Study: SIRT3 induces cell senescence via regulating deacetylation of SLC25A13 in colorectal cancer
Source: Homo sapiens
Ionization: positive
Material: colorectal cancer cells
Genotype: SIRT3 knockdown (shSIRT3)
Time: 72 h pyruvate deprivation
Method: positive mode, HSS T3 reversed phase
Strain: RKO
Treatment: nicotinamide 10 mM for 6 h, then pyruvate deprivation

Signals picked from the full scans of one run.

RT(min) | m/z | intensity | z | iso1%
1.63 | 344.8427 | 3.6e5 | - | -
1.63 | 378.8220 | 3.5e5 | - | -
1.63 | 496.7358 | 3.4e5 | - | -
1.63 | 177.0239 | 3.1e5 | - | -
1.63 | 143.9874 | 2.9e5 | - | -
1.64 | 360.0452 | 7.4e5 | - | -
1.64 | 280.0905 | 4.8e5 | - | -
1.64 | 382.0271 | 3.8e5 | - | -
1.64 | 358.8196 | 3.1e5 | - | -
1.64 | 613.9509 | 3.1e5 | - | -
1.64 | 336.8377 | 2.6e5 | - | -
1.66 | 322.8607 | 5.3e5 | - | -
1.66 | 212.9525 | 4.1e5 | - | -
1.66 | 238.0438 | 3.8e5 | - | -
1.66 | 431.9395 | 2.9e5 | - | -
1.66 | 203.2221 | 2.7e5 | - | -
1.67 | 262.9055 | 4.2e6 | - | -
1.67 | 136.0612 | 3.1e6 | - | -
1.67 | 142.0469 | 1.3e6 | - | -
1.67 | 127.0150 | 9.6e5 | - | -
1.67 | 190.9707 | 7.9e5 | - | -
1.67 | 289.9996 | 7.4e5 | - | -
1.67 | 333.9632 | 6.0e5 | - | -
1.67 | 278.8794 | 5.6e5 | - | -
1.67 | 591.9693 | 4.8e5 | - | -
1.67 | 269.2096 | 2.8e5 | - | -
1.69 | 240.9237 | 1.1e6 | - | -
1.69 | 404.8453 | 6.0e5 | - | -
1.69 | 323.0097 | 2.8e5 | - | -
1.69 | 402.9755 | 2.8e5 | - | -
1.70 | 168.9888 | 5.1e5 | - | -
1.70 | 126.0215 | 3.5e5 | - | -
1.71 | 382.8637 | 1.5e6 | - | -
1.71 | 116.9945 | 6.2e5 | - | -
1.71 | 502.8220 | 4.5e5 | - | -
1.71 | 216.0621 | 4.5e5 | - | -
1.71 | 357.0537 | 3.3e5 | - | -
1.71 | 409.9577 | 3.0e5 | - | -
1.71 | 398.8376 | 2.7e5 | - | -
1.73 | 115.0386 | 2.9e6 | - | -
1.73 | 126.0545 | 1.8e6 | - | -
1.73 | 336.9418 | 3.5e5 | - | -
1.73 | 149.9603 | 3.5e5 | - | -
1.73 | 569.9873 | 3.5e5 | - | -
1.74 | 119.0852 | 6.1e5 | - | -
1.74 | 196.9602 | 4.9e5 | - | -
1.74 | 360.8817 | 4.8e5 | - | -
1.74 | 98.9876 | 3.6e5 | - | -
1.74 | 98.9808 | 3.6e5 | - | -
1.74 | 94.0652 | 3.4e5 | - | -
1.76 | 185.0912 | 2.6e5 | - | -
1.77 | 173.0202 | 1.0e6 | - | -
1.77 | 100.9884 | 5.1e5 | - | -
1.77 | 263.1448 | 2.8e5 | - | -
1.79 | 102.0913 | 3.7e6 | - | -
1.79 | 113.0595 | 7.9e5 | - | -
1.79 | 172.0959 | 5.3e5 | - | -
1.80 | 155.1059 | 4.3e5 | - | -
1.80 | 242.1122 | 3.8e5 | - | -
1.80 | 168.0760 | 3.6e5 | - | -
1.80 | 243.0252 | 3.4e5 | - | -
1.82 | 178.9918 | 3.6e6 | - | -
1.82 | 298.9499 | 7.2e5 | - | -
1.82 | 320.9317 | 4.9e5 | - | -
1.82 | 261.0356 | 2.9e5 | - | -
1.83 | 338.0633 | 7.8e5 | - | -
1.83 | 169.0851 | 2.9e5 | - | -
1.83 | 171.1008 | 2.8e5 | - | -
1.84 | 346.0380 | 2.2e6 | 1 | 9
1.84 | 283.1246 | 1.6e6 | - | -
1.84 | 267.1184 | 1.0e6 | - | -
1.84 | 254.9739 | 9.0e5 | - | -
1.84 | 368.0202 | 4.4e5 | - | -
1.84 | 119.0851 | 4.3e5 | - | -
1.84 | 80.0249 | 3.5e5 | - | -
1.84 | 280.1012 | 3.5e5 | - | -
1.84 | 152.0614 | 3.3e5 | - | -
1.84 | 192.9743 | 2.7e5 | - | -
1.86 | 335.0618 | 7.4e5 | - | -
1.86 | 281.2460 | 3.4e5 | - | -
1.86 | 360.0670 | 3.2e5 | - | -
1.86 | 95.0241 | 2.6e5 | - | -
1.87 | 196.0196 | 8.0e5 | - | -
1.87 | 81.0338 | 6.8e5 | - | -
1.87 | 148.0961 | 6.2e5 | - | -
1.87 | 293.9957 | 5.1e5 | - | -
1.87 | 384.9649 | 3.7e5 | - | -
1.89 | 362.9832 | 1.2e6 | - | -
1.89 | 310.1114 | 7.6e5 | - | -
1.89 | 118.0811 | 3.1e5 | - | -
1.89 | 140.0335 | 2.7e5 | - | -
1.90 | 269.1342 | 5.9e5 | - | -
1.90 | 195.1218 | 4.2e5 | - | -
1.90 | 157.0853 | 4.0e5 | - | -
1.92 | 322.9910 | 8.8e5 | - | -
1.92 | 229.1171 | 4.2e5 | - | -
1.92 | 239.1477 | 3.8e5 | - | -
1.93 | 133.0312 | 2.3e6 | - | -
1.93 | 140.0675 | 1.3e6 | - | -
1.93 | 135.0023 | 1.1e6 | - | -
1.93 | 358.0278 | 4.9e5 | - | -
1.93 | 135.0435 | 3.3e5 | - | -
1.95 | 336.0460 | 2.5e6 | 1 | 11
1.95 | 124.0389 | 2.3e6 | - | -
1.95 | 128.0701 | 1.5e6 | - | -
1.95 | 188.0342 | 1.2e6 | - | -
1.95 | 108.0443 | 1.2e6 | - | -
1.95 | 341.0015 | 8.5e5 | - | -
1.95 | 113.0594 | 6.9e5 | - | -
1.95 | 124.0753 | 3.9e5 | - | -
1.95 | 143.0808 | 3.7e5 | - | -
1.95 | 245.1119 | 3.6e5 | - | -
1.95 | 364.0629 | 3.5e5 | - | -
1.95 | 274.0905 | 2.7e5 | - | -
1.95 | 210.0162 | 2.7e5 | - | -
1.95 | 284.2649 | 2.6e5 | - | -
1.98 | 194.0473 | 8.2e5 | - | -
1.98 | 129.1269 | 4.4e5 | - | -
1.98 | 176.0368 | 3.4e5 | - | -
1.99 | 162.0753 | 3.9e6 | 1 | 5
1.99 | 101.0031 | 2.0e6 | - | -
1.99 | 113.0959 | 3.3e5 | - | -
1.99 | 149.9397 | 2.7e5 | - | -
2.00 | 149.0260 | 7.1e5 | - | -
2.00 | 366.0946 | 5.8e5 | - | -
2.00 | 167.0558 | 5.3e5 | - | -
2.00 | 261.1542 | 4.6e5 | - | -
2.02 | 191.0476 | 8.6e5 | - | -
2.02 | 146.0523 | 7.1e5 | - | -
2.02 | 630.0671 | 6.5e5 | - | -
2.02 | 119.0852 | 5.7e5 | - | -
2.02 | 228.0619 | 5.4e5 | - | -
2.02 | 413.5868 | 4.6e5 | - | -
2.02 | 246.1072 | 3.9e5 | - | -
2.02 | 225.1837 | 2.8e5 | - | -
2.03 | 137.1319 | 2.6e6 | - | -
2.03 | 88.0759 | 2.0e6 | - | -
2.03 | 217.0672 | 2.0e6 | - | -
2.03 | 146.0263 | 1.6e6 | - | -
2.03 | 141.0651 | 9.7e5 | - | -
2.03 | 149.0455 | 7.7e5 | - | -
2.03 | 125.0229 | 7.1e5 | - | -
2.03 | 214.0134 | 6.6e5 | - | -
2.03 | 151.0742 | 5.9e5 | - | -
2.03 | 173.0912 | 4.2e5 | - | -
2.03 | 175.0350 | 3.7e5 | - | -
2.03 | 297.0809 | 3.6e5 | - | -
2.03 | 652.0486 | 3.3e5 | - | -
2.03 | 161.0435 | 2.6e5 | - | -
2.05 | 283.2616 | 1.4e6 | - | -
2.05 | 277.1016 | 1.3e6 | - | -
2.05 | 330.0925 | 9.2e5 | - | -
2.05 | 109.0283 | 7.2e5 | - | -
2.05 | 445.1176 | 4.2e5 | - | -
2.05 | 205.9861 | 3.6e5 | - | -
2.05 | 212.1118 | 3.3e5 | - | -
2.06 | 102.0913 | 3.0e6 | - | -
2.06 | 160.1324 | 1.0e6 | - | -
2.06 | 113.0595 | 7.8e5 | - | -
2.06 | 127.0749 | 4.2e5 | - | -
2.06 | 173.1165 | 3.2e5 | - | -
2.06 | 173.0800 | 2.8e5 | - | -
2.06 | 331.2824 | 2.8e5 | - | -
2.08 | 102.0549 | 4.3e6 | 1 | 6
2.08 | 90.9478 | 1.9e6 | - | -
2.08 | 93.0547 | 1.6e6 | - | -
2.08 | 413.0853 | 1.3e6 | - | -
2.08 | 167.0919 | 1.0e6 | - | -
2.08 | 219.0964 | 4.6e5 | - | -
2.08 | 163.0592 | 4.3e5 | - | -
2.08 | 223.0331 | 3.5e5 | - | -
2.08 | 169.0487 | 3.2e5 | - | -
2.08 | 481.1197 | 3.0e5 | - | -
2.09 | 129.0541 | 1.2e6 | - | -
2.09 | 179.9706 | 4.2e5 | - | -
2.09 | 155.0808 | 3.6e5 | - | -
2.09 | 167.0808 | 3.0e5 | - | -
2.09 | 104.0342 | 2.7e5 | - | -
2.11 | 103.0389 | 3.4e6 | - | -
2.11 | 143.0333 | 2.9e6 | - | -
2.11 | 255.2305 | 1.2e6 | - | -
2.11 | 113.0231 | 1.1e6 | - | -
2.11 | 190.9627 | 7.9e5 | - | -
2.11 | 122.0597 | 7.3e5 | - | -
2.11 | 111.0551 | 5.5e5 | - | -
2.11 | 161.9602 | 5.4e5 | - | -
2.11 | 142.0856 | 5.1e5 | - | -
2.11 | 160.0596 | 5.0e5 | - | -
2.11 | 146.0916 | 4.0e5 | - | -
2.11 | 151.1110 | 3.6e5 | - | -
2.11 | 109.0759 | 3.1e5 | - | -
2.11 | 126.0909 | 2.9e5 | - | -
2.12 | 137.0584 | 1.6e6 | - | -
2.12 | 174.9904 | 8.0e5 | - | -
2.12 | 139.0383 | 7.1e5 | - | -
2.12 | 201.0512 | 6.6e5 | - | -
2.12 | 279.9860 | 6.5e5 | - | -
2.12 | 164.0908 | 5.6e5 | - | -
2.12 | 301.9815 | 5.5e5 | - | -
2.12 | 192.0857 | 5.1e5 | - | -
2.12 | 189.9549 | 3.7e5 | - | -
2.12 | 119.0340 | 3.5e5 | - | -
2.12 | 189.1112 | 3.0e5 | - | -
2.12 | 596.0925 | 2.7e5 | - | -
2.12 | 192.9632 | 2.6e5 | - | -
2.14 | 152.0486 | 4.0e6 | - | -
2.14 | 233.9809 | 2.0e6 | - | -
2.14 | 101.0597 | 1.9e6 | - | -
2.14 | 152.0465 | 1.7e6 | - | -
2.14 | 207.9654 | 1.4e6 | - | -
2.14 | 111.0439 | 1.1e6 | - | -
2.14 | 251.9913 | 6.4e5 | - | -
2.14 | 186.0864 | 5.8e5 | - | -
2.14 | 346.0073 | 5.5e5 | - | -
2.14 | 475.1060 | 5.4e5 | - | -
2.14 | 197.1136 | 5.0e5 | - | -
2.14 | 492.0501 | 4.1e5 | - | -
2.14 | 825.1614 | 3.3e5 | - | -
2.14 | 330.9747 | 3.2e5 | - | -
2.14 | 241.9513 | 3.1e5 | - | -
2.14 | 177.0234 | 2.9e5 | - | -
2.15 | 85.0286 | 3.3e6 | - | -
2.15 | 189.1225 | 2.4e6 | - | -
2.15 | 151.9944 | 1.6e6 | - | -
2.15 | 341.0601 | 7.9e5 | - | -
2.15 | 172.0595 | 6.5e5 | - | -
2.15 | 142.0492 | 5.7e5 | - | -
2.15 | 158.1166 | 4.3e5 | - | -
2.15 | 101.0345 | 3.6e5 | - | -
2.15 | 388.1072 | 3.1e5 | - | -
2.16 | 108.0443 | 1.3e6 | - | -
2.16 | 304.1011 | 1.2e6 | - | -
2.16 | 193.0010 | 5.9e5 | - | -
2.16 | 150.0636 | 5.8e5 | - | -
2.18 | 459.1380 | 4.0e6 | 1 | 19
2.18 | 110.0347 | 2.6e6 | - | -
2.18 | 756.2494 | 1.6e6 | - | -
2.18 | 317.1009 | 1.3e6 | - | -
2.18 | 184.0456 | 7.4e5 | - | -
2.18 | 759.1329 | 4.7e5 | - | -
2.18 | 129.0905 | 4.0e5 | - | -
2.18 | 230.9813 | 3.8e5 | - | -
2.19 | 102.0549 | 4.8e6 | - | -
2.19 | 110.0599 | 2.1e6 | - | -
2.19 | 454.1531 | 1.7e6 | 1 | 13
2.19 | 627.1395 | 1.6e6 | - | -
2.19 | 128.0449 | 1.3e6 | - | -
2.19 | 113.0594 | 1.0e6 | - | -
2.19 | 140.0700 | 7.6e5 | - | -
2.19 | 143.1061 | 5.3e5 | - | -
2.19 | 168.0509 | 5.1e5 | - | -
2.19 | 154.0492 | 4.1e5 | - | -
2.19 | 144.0366 | 4.1e5 | - | -
2.19 | 184.0959 | 3.6e5 | - | -
2.21 | 365.1106 | 1.6e6 | - | -
2.21 | 95.0240 | 6.6e5 | - | -
2.21 | 168.0481 | 3.8e5 | - | -
2.21 | 253.2149 | 3.1e5 | - | -
2.22 | 417.1219 | 1.3e6 | - | -
2.22 | 151.0545 | 3.6e5 | - | -
2.22 | 109.0507 | 3.2e5 | - | -
2.22 | 305.1108 | 2.9e5 | - | -
2.24 | 301.1061 | 3.2e6 | - | -
2.24 | 476.0901 | 3.2e6 | 1 | 18
2.24 | 487.1758 | 2.8e6 | 1 | 17
2.24 | 498.0718 | 7.8e5 | - | -
2.24 | 101.0032 | 4.9e5 | - | -
2.24 | 96.8410 | 4.6e5 | - | -
2.25 | 266.0732 | 1.1e6 | - | -
2.25 | 87.0265 | 8.4e5 | - | -
2.25 | 151.0573 | 7.9e5 | - | -
2.25 | 88.0395 | 6.9e5 | - | -
2.25 | 426.0881 | 4.0e5 | - | -
2.25 | 88.0221 | 2.7e5 | - | -
2.25 | 227.1993 | 2.6e5 | - | -
2.27 | 104.0528 | 4.5e6 | - | -
2.27 | 96.0081 | 1.5e6 | - | -
2.27 | 172.0394 | 1.4e6 | - | -
2.27 | 474.0916 | 9.0e5 | - | -
2.27 | 373.1026 | 8.1e5 | - | -
2.27 | 630.0671 | 7.3e5 | - | -
2.27 | 229.9609 | 7.3e5 | - | -
2.27 | 212.9582 | 4.8e5 | - | -
2.27 | 215.0150 | 4.7e5 | - | -
2.27 | 217.1285 | 4.6e5 | - | -
2.27 | 257.9556 | 4.4e5 | - | -
2.27 | 146.1646 | 3.9e5 | - | -
2.27 | 278.9797 | 3.3e5 | - | -
2.27 | 188.0342 | 3.3e5 | - | -
2.28 | 114.0314 | 7.3e5 | - | -
2.28 | 206.0649 | 4.1e5 | - | -
2.28 | 295.9822 | 3.1e5 | - | -
2.28 | 295.0579 | 2.9e5 | - | -
2.30 | 211.0677 | 8.9e5 | - | -
2.30 | 369.0048 | 3.8e5 | - | -
2.30 | 214.9965 | 3.2e5 | - | -
2.30 | 172.9763 | 2.8e5 | - | -
2.30 | 171.1007 | 2.8e5 | - | -
2.31 | 347.0231 | 4.1e6 | 1 | 10
2.31 | 132.0762 | 3.2e6 | - | -
2.31 | 97.0284 | 2.3e6 | - | -
2.31 | 150.0379 | 1.2e6 | - | -
2.31 | 189.0860 | 7.6e5 | - | -
2.31 | 362.0649 | 5.6e5 | - | -
2.31 | 113.0310 | 5.0e5 | - | -
2.31 | 164.0333 | 3.7e5 | - | -
2.31 | 202.0699 | 2.9e5 | - | -
2.32 | 269.0730 | 1.1e6 | - | -
2.32 | 649.0750 | 7.0e5 | - | -
2.32 | 671.0564 | 4.7e5 | - | -
2.32 | 654.1042 | 3.6e5 | - | -
2.32 | 306.1577 | 3.3e5 | - | -
2.32 | 290.1328 | 2.8e5 | - | -
2.34 | 103.0389 | 2.9e6 | - | -
2.34 | 247.0911 | 1.8e6 | - | -
2.34 | 115.0500 | 1.6e6 | - | -
2.34 | 225.1303 | 5.4e5 | - | -
2.34 | 170.0415 | 3.2e5 | - | -
2.34 | 470.1413 | 2.8e5 | - | -
2.34 | 262.1272 | 2.6e5 | - | -
2.35 | 632.1232 | 1.5e6 | 1 | 27
2.35 | 102.0372 | 4.8e5 | - | -
2.35 | 184.0959 | 2.7e5 | - | -
2.35 | 207.1046 | 2.6e5 | - | -
2.37 | 108.0443 | 1.2e6 | - | -
2.37 | 95.0492 | 1.2e6 | - | -
2.37 | 428.0344 | 1.1e6 | - | -
2.37 | 280.1375 | 6.8e5 | - | -
2.39 | 250.1271 | 3.2e6 | 1 | 10
2.39 | 267.0573 | 2.4e6 | 1 | 11
2.39 | 209.0546 | 1.9e6 | - | -
2.39 | 232.1167 | 9.4e5 | - | -
2.39 | 155.0443 | 8.4e5 | - | -
2.39 | 123.0437 | 8.2e5 | - | -
2.39 | 131.0156 | 5.9e5 | - | -
2.39 | 308.0748 | 5.7e5 | - | -
2.39 | 352.0528 | 4.1e5 | - | -
2.39 | 179.0441 | 4.0e5 | - | -
2.39 | 302.0983 | 3.6e5 | - | -
2.39 | 186.1115 | 2.8e5 | - | -
2.39 | 454.0830 | 2.7e5 | - | -
2.40 | 102.0549 | 4.2e6 | - | -
2.40 | 99.0441 | 2.4e6 | - | -
2.40 | 126.0545 | 2.0e6 | - | -
2.40 | 129.0541 | 1.2e6 | - | -
2.40 | 85.0109 | 1.1e6 | - | -
2.40 | 143.0696 | 4.5e5 | - | -
2.40 | 343.9919 | 3.1e5 | - | -
2.40 | 189.1111 | 2.8e5 | - | -
2.41 | 86.0603 | 2.7e6 | - | -
2.41 | 206.1013 | 2.7e6 | - | -
2.41 | 113.0595 | 8.6e5 | - | -
2.41 | 122.0597 | 7.8e5 | - | -
2.41 | 128.1066 | 7.7e5 | - | -
2.41 | 229.9734 | 3.7e5 | - | -
2.41 | 269.2095 | 3.1e5 | - | -
2.41 | 338.0630 | 2.9e5 | - | -
2.43 | 168.0647 | 3.8e6 | 1 | 10
2.43 | 152.0311 | 2.1e6 | - | -
2.43 | 146.0805 | 8.1e5 | - | -
2.43 | 188.0908 | 4.2e5 | - | -
2.43 | 159.0645 | 3.6e5 | - | -
2.44 | 251.0681 | 6.5e5 | - | -
2.44 | 242.6408 | 3.8e5 | - | -
2.44 | 360.0813 | 2.9e5 | - | -
2.44 | 121.1008 | 2.6e5 | - | -
2.46 | 440.1309 | 1.5e6 | 1 | 18
2.46 | 346.0455 | 7.0e5 | - | -
2.46 | 396.9772 | 3.5e5 | - | -
2.46 | 152.0626 | 3.2e5 | - | -
2.46 | 88.0233 | 2.8e5 | - | -
2.48 | 308.1184 | 4.9e5 | - | -
2.48 | 551.1733 | 3.6e5 | - | -
2.48 | 300.1186 | 3.5e5 | - | -
2.49 | 308.1039 | 3.4e6 | 1 | 10
2.49 | 361.1805 | 8.4e5 | - | -
2.49 | 645.1806 | 3.7e5 | - | -
2.49 | 173.0912 | 3.3e5 | - | -
2.49 | 373.6034 | 3.0e5 | - | -
2.49 | 277.1018 | 2.8e5 | - | -
2.50 | 124.0389 | 2.5e6 | - | -
2.50 | 176.0909 | 1.9e6 | - | -
2.50 | 162.0209 | 1.5e6 | - | -
2.50 | 291.0627 | 1.0e6 | - | -
2.50 | 85.0479 | 6.1e5 | - | -
2.50 | 290.0792 | 5.1e5 | - | -
2.50 | 116.0162 | 4.5e5 | - | -
2.50 | 155.0696 | 4.2e5 | - | -
2.50 | 155.1059 | 3.8e5 | - | -
2.52 | 101.0961 | 4.6e6 | 1 | 9
2.52 | 179.0476 | 3.9e6 | - | -
2.52 | 233.0578 | 2.4e6 | 1 | 10
2.52 | 76.0219 | 2.3e6 | - | -
2.52 | 76.0207 | 9.6e5 | - | -
2.52 | 77.0217 | 8.4e5 | - | -
2.52 | 131.0333 | 7.5e5 | - | -
2.52 | 142.0313 | 7.2e5 | - | -
2.52 | 245.0577 | 6.5e5 | - | -
2.52 | 243.1327 | 4.4e5 | - | -
2.52 | 361.0004 | 4.2e5 | - | -
